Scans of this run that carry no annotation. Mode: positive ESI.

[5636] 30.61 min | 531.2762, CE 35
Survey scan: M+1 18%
dominant (> 20 %): m/z 399.1099
intermediate (5–20 %): m/z 521.5582 514.3134 513.3350 371.1741 354.1984 345.2325 286.1259 246.1322
minor (≤ 5 %): m/z 522.3630 512.5114 503.7118 498.4619 496.3344 495.3759 489.2820 417.3266 381.2182 253.1529 213.0053

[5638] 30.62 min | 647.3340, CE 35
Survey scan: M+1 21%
dominant (> 20 %): m/z 629.3626 516.3322 448.2354
intermediate (5–20 %): m/z 630.4083 612.4022 611.3314 498.2700 430.3000 429.2355 411.2054
minor (≤ 5 %): m/z 638.0936 635.8607 628.2302 609.7532 594.3802 593.3078 585.3680 576.4384 499.3195 483.4058 481.3981 480.3157 465.3369 431.3062 412.3425 394.1962 385.3141 370.3601 357.9900 347.3027 329.2530 317.2716 301.2524 283.0975 230.1656 199.9991

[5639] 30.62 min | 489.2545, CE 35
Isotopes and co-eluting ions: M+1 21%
dominant (> 20 %): m/z 471.1435 342.1817 324.1472 247.0930 243.0288
intermediate (5–20 %): m/z 472.2108 456.1083 296.0889 228.9140 147.9542
minor (≤ 5 %): m/z 455.4404 453.2779 452.4084 444.2346 358.9714 358.1652 313.8274 297.1972 261.1248 260.1710 243.9947 225.1662 215.1679

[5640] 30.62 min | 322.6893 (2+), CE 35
dominant (> 20 %): m/z 452.1156 339.1201 313.7397 288.3019 175.1674
intermediate (5–20 %): m/z 424.0726 401.3351 304.7799
minor (≤ 5 %): m/z 531.4781 435.2548 434.4702 417.5487 407.1983 392.5271 314.8111 310.9290 305.4419 300.7686 293.7247 246.9712 225.9519 200.9819

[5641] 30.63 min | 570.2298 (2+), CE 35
dominant (> 20 %): m/z 521.4637
intermediate (5–20 %): m/z 561.2988 512.5253
minor (≤ 5 %): m/z 903.3305 836.5628 772.5274 561.9128 552.5123 504.9986 496.4500 495.8016 487.0530 452.3201 451.5276 446.8187

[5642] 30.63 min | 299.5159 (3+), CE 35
dominant (> 20 %): m/z 336.2638 327.3967 226.1177
intermediate (5–20 %): m/z 372.2069 249.1549 244.1496
minor (≤ 5 %): m/z 525.5124 355.4065 354.3725 337.3208 328.4323 318.6556 263.1412 186.6918

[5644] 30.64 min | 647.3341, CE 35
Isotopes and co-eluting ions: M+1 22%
dominant (> 20 %): m/z 629.3553 516.3282 448.2211
intermediate (5–20 %): m/z 630.4330 612.4315 611.3515 498.2447 430.3012 429.1949 411.1938
minor (≤ 5 %): m/z 601.2504 594.3962 593.4315 585.3387 576.3566 499.2118 481.3581 480.2351 431.2816 413.2484 412.3551 394.3788 393.7468 388.2585 385.2417 358.2557 347.2591 329.2227 317.2635 301.2057 300.3249 283.1687 230.1038 200.0293

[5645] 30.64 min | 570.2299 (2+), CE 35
dominant (> 20 %): m/z 521.4421
intermediate (5–20 %): m/z 561.3234 512.5813
minor (≤ 5 %): m/z 903.4119 805.4628 772.5522 643.4498 561.9858 504.7935 495.8237 492.0168 486.8784 452.3510 451.3611 447.0271 438.0657 403.2272

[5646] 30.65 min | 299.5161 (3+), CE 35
dominant (> 20 %): m/z 336.2729 226.1978
intermediate (5–20 %): m/z 372.3128 327.8368 327.1801 249.2227 244.1332
minor (≤ 5 %): m/z 525.4542 485.4489 354.3186 318.8046 313.2232 293.7807 272.2237 263.0209

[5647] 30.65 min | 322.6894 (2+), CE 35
dominant (> 20 %): m/z 452.1830 339.1288 313.6726 175.1494
intermediate (5–20 %): m/z 425.8720 423.9734 314.3211 305.0033 288.3205
minor (≤ 5 %): m/z 609.7029 546.3896 531.4051 513.4565 435.0485 417.2869 408.3959 407.2719 401.4312 317.3753 314.9560 311.1173 304.1115 300.5327 293.6560 225.9363 157.1444

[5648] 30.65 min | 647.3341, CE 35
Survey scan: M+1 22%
dominant (> 20 %): m/z 630.4014 629.3806 516.2983 448.2573
intermediate (5–20 %): m/z 612.3653 611.3780 517.2999 499.2834 498.3165 449.3369 430.3079 429.2482 412.2290 411.2358 347.2169
minor (≤ 5 %): m/z 631.3636 613.4385 595.4916 594.4207 593.4849 585.3738 500.1639 482.3565 481.3412 480.3146 431.3152 395.2827 394.2988 388.3846 330.2338 329.2623 318.2276 317.2004 301.2693 230.0677 199.9738

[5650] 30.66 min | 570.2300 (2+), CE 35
dominant (> 20 %): m/z 521.4780
intermediate (5–20 %): m/z 561.5575 512.5756
minor (≤ 5 %): m/z 903.4924 772.4568 495.9246 486.7508 452.4239 451.4506 446.7845 438.3333 403.2997

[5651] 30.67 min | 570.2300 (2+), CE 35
dominant (> 20 %): m/z 521.5328
intermediate (5–20 %): m/z 561.5151 522.4482 512.6110
minor (≤ 5 %): m/z 903.4506 513.4593 504.6237 495.8459 487.0775 452.2729 451.4554 447.1046 438.2823 403.4094

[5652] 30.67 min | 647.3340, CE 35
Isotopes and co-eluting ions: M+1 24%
dominant (> 20 %): m/z 630.3571 629.3814 516.2949 448.2542
intermediate (5–20 %): m/z 612.4014 611.4016 517.3713 499.2925 498.3515 430.2881 429.2141 411.2941 347.2607
minor (≤ 5 %): m/z 631.4477 613.4577 595.3793 594.3789 593.3914 585.3610 576.3467 481.2553 480.2865 449.3945 431.3587 412.2584 394.1505 330.2994 329.2836 317.2339 301.2099 283.1827 230.1561 200.0833

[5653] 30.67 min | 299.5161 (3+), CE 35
dominant (> 20 %): m/z 336.3145 327.3526 226.1091
intermediate (5–20 %): m/z 372.2623 249.1487 244.2218
minor (≤ 5 %): m/z 525.4160 328.3566 318.7204 272.1915 263.0382

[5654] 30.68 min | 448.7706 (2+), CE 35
dominant (> 20 %): m/z 768.5009 440.2113 384.9287
intermediate (5–20 %): m/z 769.4662 671.4812 653.5119 566.9396 440.9593 430.2913 230.1535
minor (≤ 5 %): m/z 751.4932 672.5716 654.4561 636.4964 635.4301 525.3983 485.4016 431.3622 412.3272 394.3607 372.2061 354.3001 336.4343 327.9934 317.2499 244.2704 227.2126 226.0941 213.0710 209.3169 129.0049

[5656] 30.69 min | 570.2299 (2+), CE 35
dominant (> 20 %): m/z 521.5471
intermediate (5–20 %): m/z 561.5038 522.3943 512.3457
minor (≤ 5 %): m/z 903.5017 766.4078 513.5610 512.9472 504.8134 495.9910 487.5719 486.8021 452.3918 451.5339 447.0657 403.3298

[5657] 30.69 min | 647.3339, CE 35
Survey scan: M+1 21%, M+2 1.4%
dominant (> 20 %): m/z 630.3504 629.3458 516.2735 448.2318
intermediate (5–20 %): m/z 612.3845 611.3812 517.3747 499.3140 498.2872 430.3240 429.2400 411.2475 347.1977
minor (≤ 5 %): m/z 631.3966 613.3253 595.4474 594.3412 593.4766 585.4310 483.2775 482.2989 481.1964 480.2679 449.2606 431.3323 413.1959 412.2248 394.3330 393.6562 388.3428 329.3033 317.1466 301.2326 283.3401 230.1516 200.0058

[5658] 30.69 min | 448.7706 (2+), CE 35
dominant (> 20 %): m/z 768.5353 440.1781 384.7850
intermediate (5–20 %): m/z 769.6276 671.4407 653.4513 566.9158 440.9048 430.3132 385.4559 230.1082
minor (≤ 5 %): m/z 751.4292 750.4789 672.5701 654.6315 637.5953 636.5943 635.5272 525.3422 485.3606 431.8925 431.0890 412.2691 354.3052 336.5149 327.7665 317.2238 244.1926 226.0954 213.0932 209.1195 129.0948

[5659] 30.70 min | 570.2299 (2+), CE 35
dominant (> 20 %): m/z 521.5352
intermediate (5–20 %): m/z 561.5229 522.4902 512.6085
minor (≤ 5 %): m/z 903.4600 772.5096 562.4225 513.5839 504.9455 496.0023 487.0701 452.3905 451.6589 446.8188 403.4942

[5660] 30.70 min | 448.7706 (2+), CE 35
dominant (> 20 %): m/z 768.4848 566.9963 440.9946 440.1805 385.0106
intermediate (5–20 %): m/z 769.4744 671.4330 653.4759 430.3378
minor (≤ 5 %): m/z 770.5604 751.5851 750.5878 672.4902 654.4531 637.3378 636.4940 635.4732 567.9654 525.3936 517.9091 485.3793 432.1557 431.4111 394.3365 385.9051 372.3893 336.3183 328.1142 317.2918 284.1429 244.1987 230.0935 226.1756 212.9829 209.1380 129.0238

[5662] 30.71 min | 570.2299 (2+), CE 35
dominant (> 20 %): m/z 521.5413
intermediate (5–20 %): m/z 561.4640 522.3968 513.0882 512.4041
minor (≤ 5 %): m/z 903.3970 504.8962 495.7839 487.0204 453.0109 452.2442 447.0209 403.4503

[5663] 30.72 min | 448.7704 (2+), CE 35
dominant (> 20 %): m/z 768.4879 440.1650 384.8250
intermediate (5–20 %): m/z 769.4837 671.4874 653.3801 566.9124 440.8705 430.3072 230.0586
minor (≤ 5 %): m/z 750.3088 672.6022 654.4653 636.4392 525.4590 485.4362 431.5374 412.3866 394.2415 385.4558 372.3152 355.2776 336.3117 327.9438 317.2290 284.1310 244.1675 226.2570 209.2105 129.0236

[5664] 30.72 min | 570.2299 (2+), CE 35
dominant (> 20 %): m/z 561.4857 522.0526 521.3771
intermediate (5–20 %): m/z 512.5858
minor (≤ 5 %): m/z 903.4578 805.5678 772.5748 643.5186 562.4211 522.9485 513.5175 505.0519 495.9637 487.0256 452.4031 451.4919 447.0066 438.1623 403.4921

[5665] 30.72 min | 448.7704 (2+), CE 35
dominant (> 20 %): m/z 768.5075 567.0305 440.9887 440.2087 384.9748
intermediate (5–20 %): m/z 769.4710 671.4755 653.4538 430.4491
minor (≤ 5 %): m/z 770.6076 751.6035 673.5585 672.4608 654.5587 636.4227 635.5599 567.9487 525.4357 485.3175 431.4639 385.9152 354.2162 336.3421 327.7204 244.1779 230.1544 226.1043 213.0458

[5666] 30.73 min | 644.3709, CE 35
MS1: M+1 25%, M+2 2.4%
dominant (> 20 %): m/z 627.4767 626.4630 515.4128
intermediate (5–20 %): m/z 498.3560 357.1234 339.2272
minor (≤ 5 %): m/z 634.9573 632.3478 610.4208 609.5157 608.4545 602.4374 571.9692 561.8054 470.2547 452.2554 442.2219 435.3858 407.3357 401.3091 384.3084 340.2158 311.1935 271.2568 244.0826

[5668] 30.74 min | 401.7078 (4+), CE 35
dominant (> 20 %): m/z 534.0891 499.0603 498.3843 491.8817 468.1997 390.8667 390.0670 384.0511
intermediate (5–20 %): m/z 599.4991 550.8963 520.0790 484.5346 408.3803 407.3062 393.0032 374.7751 332.6018 318.6603 226.1193 203.0159 175.0448
minor (≤ 5 %): m/z 589.1266 551.5208 526.2468 477.6584 474.9587 435.9466 394.0756 384.9706 367.8024 350.9371 326.4988 310.2533 302.6239 203.9952 129.0693

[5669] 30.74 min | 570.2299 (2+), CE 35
dominant (> 20 %): m/z 521.5543
intermediate (5–20 %): m/z 561.4971 522.4781 512.6255
minor (≤ 5 %): m/z 903.5694 772.4539 562.5153 513.4572 495.9565 487.4221 486.7905 452.3702 451.5723 447.1148 403.2967

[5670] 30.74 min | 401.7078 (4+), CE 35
dominant (> 20 %): m/z 534.5936 533.8603 498.5909 491.9617 468.3227 390.8790 390.0929 384.1703
intermediate (5–20 %): m/z 599.5465 551.0291 499.4824 484.4886 477.5882 408.4228 407.2953 394.1930 393.0909 374.8722 351.0807 318.6358 226.1984 203.0564 175.0569
minor (≤ 5 %): m/z 651.4212 589.0980 520.3591 485.5338 481.3302 450.1811 392.0272 376.3423 332.8161 326.2840 302.7433 204.3405 129.0417

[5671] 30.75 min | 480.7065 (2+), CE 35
dominant (> 20 %): m/z 718.3655 431.9127
intermediate (5–20 %): m/z 847.3669 719.4959 646.3724 620.3746 606.5636 590.4138 472.2067 462.9137 423.0766 315.1591 243.0276 215.1191
minor (≤ 5 %): m/z 848.4805 830.4372 829.3273 749.4918 715.4547 663.1301 647.3011 629.5053 628.4491 621.4692 597.3265 518.3862 492.2065 443.2776 436.6608 433.0668 423.9708 414.3202 371.3390 358.5293 217.0293

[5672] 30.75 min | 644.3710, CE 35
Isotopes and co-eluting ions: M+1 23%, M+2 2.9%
dominant (> 20 %): m/z 627.4404 626.4558 515.4167
intermediate (5–20 %): m/z 498.4216 357.2126 339.0466
minor (≤ 5 %): m/z 631.8981 610.5082 609.5189 602.5734 599.3387 594.9686 592.2477 571.8201 536.0388 516.5399 452.2324 425.2164 423.9263 407.1794 401.3928 384.3896 311.2474 288.3087 271.2775 244.1369

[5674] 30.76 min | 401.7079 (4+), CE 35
dominant (> 20 %): m/z 534.0507 499.0698 498.4114 491.9464 468.2943 390.9257 390.0993 384.0264
intermediate (5–20 %): m/z 599.6970 551.0175 535.0352 484.3304 477.5366 407.3652 393.1432 384.6407 374.7503 332.7751 318.7764 226.1702 202.9509 174.9904
minor (≤ 5 %): m/z 651.3535 520.3220 484.9686 481.2442 450.0398 408.4160 394.1625 385.2729 351.0310 326.3090 310.2957 302.6774 204.1555 129.0717

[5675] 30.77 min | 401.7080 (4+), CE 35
dominant (> 20 %): m/z 534.1032 498.5561 491.8770 468.2325 390.7453 389.8273 384.0647
intermediate (5–20 %): m/z 599.6091 589.0778 550.9702 484.4687 408.3058 407.2462 394.1016 392.8327 391.6106 384.8846 374.8572 332.5745 318.8217 226.0923 203.0340
minor (≤ 5 %): m/z 651.5355 520.1579 499.4586 477.5507 393.4958 376.5948 367.8588 351.0643 326.2081 302.5616 293.2253 204.0905 175.0925 129.0176

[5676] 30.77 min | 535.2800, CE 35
dominant (> 20 %): m/z 477.5106 468.1979
intermediate (5–20 %): m/z 520.4088 498.6028 491.5545 481.3023 475.2188 462.3821 411.9811 407.3370 376.9158 376.2264 347.2026 226.1696 203.0443
minor (≤ 5 %): m/z 525.8974 524.2139 523.4268 521.3213 519.5518 517.6109 492.2551 486.1125 475.8292 470.4094 468.8467 439.4752 402.7801 391.8127 367.4163 347.8218 301.8109 266.3034 182.1186 174.9696 164.8125

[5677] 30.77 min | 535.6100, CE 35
dominant (> 20 %): m/z 477.4660 468.2787
intermediate (5–20 %): m/z 520.6419 519.5838 498.5425 491.4962 481.1210 478.5146 475.2416 411.9429 407.2594 347.2570 226.0976
minor (≤ 5 %): m/z 524.2927 523.6865 518.4559 492.1452 486.1398 470.4894 469.5632 456.5588 453.6506 440.3781 430.4261 425.0925 423.1299 402.8988 391.6987 390.7446 367.6950 310.3041 227.0882 203.0559 182.0876 175.1194 164.9909

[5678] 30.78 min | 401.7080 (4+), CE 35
dominant (> 20 %): m/z 534.0734 499.0385 498.3798 491.9499 468.3601 390.9384 389.9972 384.1183
intermediate (5–20 %): m/z 599.6683 550.8322 535.0078 484.6926 407.3439 394.4045 374.8339 318.7393 302.6256 226.1558 203.0083
minor (≤ 5 %): m/z 651.3047 551.5840 500.0952 481.3099 477.6259 474.8017 411.9275 408.4446 393.1439 385.5084 351.2054 332.7806 326.2988 310.3229 204.1379 175.0214 129.0526

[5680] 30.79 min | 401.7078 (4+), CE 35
dominant (> 20 %): m/z 534.1332 498.5651 492.0166 468.2641 390.9072 390.0156 384.0537
intermediate (5–20 %): m/z 599.5579 551.1449 535.0177 499.4150 484.6672 407.3448 394.2249 392.9766 374.7841 318.7437 226.1061 203.0847 175.0988
minor (≤ 5 %): m/z 651.3489 589.0939 520.2284 481.2833 477.5739 475.1980 412.0454 408.3492 384.7928 375.5275 332.8662 326.3022 310.2513 302.6331 204.2453 129.1004

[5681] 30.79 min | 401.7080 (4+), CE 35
dominant (> 20 %): m/z 534.0384 498.5394 491.8661 468.2891 390.7955 389.9622 384.0849 374.8598
intermediate (5–20 %): m/z 599.6890 551.0286 520.0032 484.3495 412.0644 407.2559 393.9786 392.9963 332.8798 318.7360 302.7625 226.2242 203.0202 175.0054
minor (≤ 5 %): m/z 651.5182 534.9502 499.4894 485.0314 481.1845 477.4277 474.6739 408.3296 376.1466 356.6489 351.1233 310.2434 204.1420 129.0770

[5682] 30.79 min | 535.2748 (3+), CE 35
dominant (> 20 %): m/z 737.1695 712.2071 702.1271 701.5098 651.4003 599.3698 589.0491 477.2834 468.2577
intermediate (5–20 %): m/z 911.3233 782.4121 751.4965 721.1697 693.2094 653.1535 652.3765 648.1798 611.1309 600.1649 547.3275 520.4112 519.5927 491.8294 477.8992 475.1425 462.3500 411.8785 407.2263 376.2397 347.2775 326.3785 226.1546 174.9872
minor (≤ 5 %): m/z 995.6268 498.7040 481.2608

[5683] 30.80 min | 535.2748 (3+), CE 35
dominant (> 20 %): m/z 712.1846 701.7368 477.5246 468.2914
intermediate (5–20 %): m/z 737.1854 721.3431 713.1302 702.6275 652.4359 651.4545 647.8024 611.0212 599.5900 589.1339 547.1721 520.5538 412.0179 407.3444 376.4905 226.1267
minor (≤ 5 %): m/z 953.4003 782.4967 751.5821 738.1210 693.7271 692.6719 648.4955 600.4539 523.7939 519.7756 498.7590 491.8288 481.1611 475.1099 347.2869 203.0363

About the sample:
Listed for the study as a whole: food metagenome, blank sample
Acquired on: LTQ-FT (Thermo Fisher Scientific)
Sample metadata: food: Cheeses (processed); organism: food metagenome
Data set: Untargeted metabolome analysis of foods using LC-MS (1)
